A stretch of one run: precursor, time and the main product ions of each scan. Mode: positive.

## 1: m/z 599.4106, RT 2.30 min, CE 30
599.4102 | 999
221.1539 | 709
165.0915 | 371
507.3482 | 283
119.0857 | 214
121.1014 | 210
233.1543 | 175
145.1011 | 168
107.0854 | 162
181.1223 | 162
203.1435 | 158
157.1018 | 156
93.0697 | 144
151.0759 | 136
159.1169 | 130
147.0804 | 128
171.1166 | 126
97.0649 | 125
105.0699 | 122
123.0804 | 118
95.0854 | 118
133.1012 | 111
183.1175 | 110
223.1488 | 105
143.0857 | 101
197.1326 | 100
299.2023 | 91
167.1068 | 89

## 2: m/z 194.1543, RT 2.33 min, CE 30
194.1542 | 999
135.0442 | 45
104.0711 | 20
98.0604 | 14
129.0731 | 13

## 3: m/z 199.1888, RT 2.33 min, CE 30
199.1890 | 999
74.0965 | 17
80.9478 | 8

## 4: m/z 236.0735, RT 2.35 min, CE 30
104.0708 | 999
219.0482 | 598
171.1205 | 239
141.0004 | 139
133.1042 | 131
135.0838 | 107
236.0708 | 59
219.1754 | 55
95.0495 | 38
105.0731 | 34
90.9760 | 27

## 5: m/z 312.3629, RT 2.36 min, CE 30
312.3628 | 999
78.0872 | 7
78.0924 | 5

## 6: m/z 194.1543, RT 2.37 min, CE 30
194.1542 | 999
135.0443 | 41
104.0708 | 22
98.0600 | 15
129.0732 | 9

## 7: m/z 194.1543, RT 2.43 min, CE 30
194.1541 | 999
135.0441 | 40
104.0707 | 19
98.0601 | 10

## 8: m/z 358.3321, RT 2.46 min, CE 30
219.1826 | 999
193.9863 | 606

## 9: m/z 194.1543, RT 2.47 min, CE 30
194.1542 | 999
135.0443 | 44
104.0706 | 17
98.0601 | 14
129.0730 | 8

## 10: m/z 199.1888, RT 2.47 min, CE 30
199.1889 | 999
74.0967 | 14
80.9479 | 8
100.0758 | 8

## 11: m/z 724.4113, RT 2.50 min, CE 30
88.1122 | 999
88.0761 | 50

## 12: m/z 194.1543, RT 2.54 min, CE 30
194.1542 | 999
135.0442 | 35
104.0709 | 17
98.0601 | 10
129.0730 | 9

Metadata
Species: Arabidopsis thaliana
MS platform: Thermo Q Exactive HF hybrid Orbitrap
Method: lipidomics, CSH C18, positive mode
Material: plant tissue
Project: Arabidopsis Nit1 knockout metabolomics
